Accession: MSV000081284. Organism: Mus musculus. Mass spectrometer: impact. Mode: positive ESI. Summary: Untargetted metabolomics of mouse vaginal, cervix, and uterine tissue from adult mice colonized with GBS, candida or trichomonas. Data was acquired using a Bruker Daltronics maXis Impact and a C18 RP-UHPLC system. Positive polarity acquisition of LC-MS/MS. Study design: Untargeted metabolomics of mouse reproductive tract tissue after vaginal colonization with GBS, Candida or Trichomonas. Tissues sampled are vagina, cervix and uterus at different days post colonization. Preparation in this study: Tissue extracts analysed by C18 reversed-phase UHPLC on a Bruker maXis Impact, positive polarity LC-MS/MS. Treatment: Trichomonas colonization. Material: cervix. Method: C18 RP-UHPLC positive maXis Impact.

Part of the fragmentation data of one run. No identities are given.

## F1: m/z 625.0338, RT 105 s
strong (>30%): 622.029
medium (5-30%): 623.032 540.006
weak (<5%): 477.990 558.017

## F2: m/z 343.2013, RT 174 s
strong (>30%): 202.109 145.051
medium (5-30%): 123.117 203.113 102.093 228.125
weak (<5%): 81.072 146.053 101.023 243.148 84.081

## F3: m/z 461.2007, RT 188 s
strong (>30%): 461.200 459.186
weak (<5%): 459.118 133.087 89.062

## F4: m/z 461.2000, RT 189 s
strong (>30%): 461.199 459.184
weak (<5%): 102.094

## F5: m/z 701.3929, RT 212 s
strong (>30%): 701.393
medium (5-30%): 644.011
weak (<5%): 622.026 129.103 133.088

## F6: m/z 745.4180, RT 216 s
strong (>30%): 745.419
weak (<5%): 129.103 705.984 110.074 622.041

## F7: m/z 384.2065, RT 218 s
strong (>30%): 205.133
medium (5-30%): 183.150 178.122 156.140
weak (<5%): 206.137

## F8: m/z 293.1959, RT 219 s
strong (>30%): 230.108 248.118
medium (5-30%): 212.097 72.082 207.090 257.119 194.084 249.122 175.066 231.108 193.121 189.081 193.076
weak (<5%): 138.129 202.129 213.100 171.070 157.053 156.141 239.107

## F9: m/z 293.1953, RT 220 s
strong (>30%): 230.107 248.118
medium (5-30%): 72.083 212.098 257.119 249.122 231.112 193.075 193.125 202.129 175.067 207.093 189.081
weak (<5%): 275.131 213.100 194.082 156.141 239.115 250.116 211.131 252.113

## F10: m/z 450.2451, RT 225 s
strong (>30%): 450.246
medium (5-30%): 447.236 447.738 155.071 133.087 89.060
weak (<5%): 251.083 448.237 144.078 177.113 359.249 269.135 233.070 448.740 277.099

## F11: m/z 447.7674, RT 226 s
strong (>30%): 133.086 255.162 89.060 177.112

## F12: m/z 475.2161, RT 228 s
strong (>30%): 472.258 472.761
medium (5-30%): 473.262 475.215 473.204
weak (<5%): 403.189 102.093

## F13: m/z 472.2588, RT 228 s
strong (>30%): 472.259
medium (5-30%): 469.249 469.753 133.087
weak (<5%): 177.112 277.098 470.255 144.079 89.061 202.110 470.747 403.199 102.092 87.047

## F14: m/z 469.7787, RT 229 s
strong (>30%): 144.079 89.061 177.113 133.086 251.086 202.108 284.140 447.235 221.143

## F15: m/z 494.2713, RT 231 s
strong (>30%): 494.271
medium (5-30%): 491.259 133.088 491.763
weak (<5%): 492.260 177.112 89.061 385.052 218.096 202.103

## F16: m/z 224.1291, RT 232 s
strong (>30%): 224.129
medium (5-30%): 150.094 195.090 194.082 152.109 194.989 110.095 184.974 170.056 158.968 176.982
weak (<5%): 108.078

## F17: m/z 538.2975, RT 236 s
strong (>30%): 538.299
medium (5-30%): 535.288 133.087 535.792
weak (<5%): 166.092 535.230 144.079 536.303 221.139

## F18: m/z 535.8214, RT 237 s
strong (>30%): 533.258
medium (5-30%): 534.260 133.087 144.079 177.114 120.082 155.073 89.063

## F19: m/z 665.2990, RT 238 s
strong (>30%): 665.300
medium (5-30%): 622.026
weak (<5%): 475.221 663.294 120.080 623.030 155.071 86.098 183.114 110.072 540.000

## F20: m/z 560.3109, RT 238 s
strong (>30%): 560.312
medium (5-30%): 557.301 133.088
weak (<5%): 129.103 89.064 177.113 110.076 136.080

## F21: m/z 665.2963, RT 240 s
strong (>30%): 665.301
medium (5-30%): 622.031
weak (<5%): 245.099 662.355 110.073 120.082 129.104 663.369 602.019 104.054 540.001

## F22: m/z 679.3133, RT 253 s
strong (>30%): 679.314
weak (<5%): 129.102 110.074 120.081 475.219 622.021 677.300 136.078 86.098

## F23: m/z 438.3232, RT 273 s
strong (>30%): 338.234 438.322 298.203
medium (5-30%): 339.237 195.140 299.204
weak (<5%): 123.119 196.143 340.234 300.209

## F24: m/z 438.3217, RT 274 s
strong (>30%): 338.235 438.323 298.203
medium (5-30%): 339.239 195.138 299.205
weak (<5%): 340.244

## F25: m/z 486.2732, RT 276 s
strong (>30%): 486.274
medium (5-30%): 484.258 134.058
weak (<5%): 135.067 483.163

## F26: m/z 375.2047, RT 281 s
strong (>30%): 375.205
medium (5-30%): 373.191
weak (<5%): 135.066 134.060 121.050 162.092 246.131

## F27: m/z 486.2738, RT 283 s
strong (>30%): 486.273
medium (5-30%): 484.258
weak (<5%): 232.121

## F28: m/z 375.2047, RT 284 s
strong (>30%): 375.205 373.191
medium (5-30%): 135.067 134.059
weak (<5%): 313.204

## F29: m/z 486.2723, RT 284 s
strong (>30%): 486.276
medium (5-30%): 484.260 484.170

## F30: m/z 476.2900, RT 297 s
strong (>30%): 476.288
medium (5-30%): 250.179
weak (<5%): 474.284
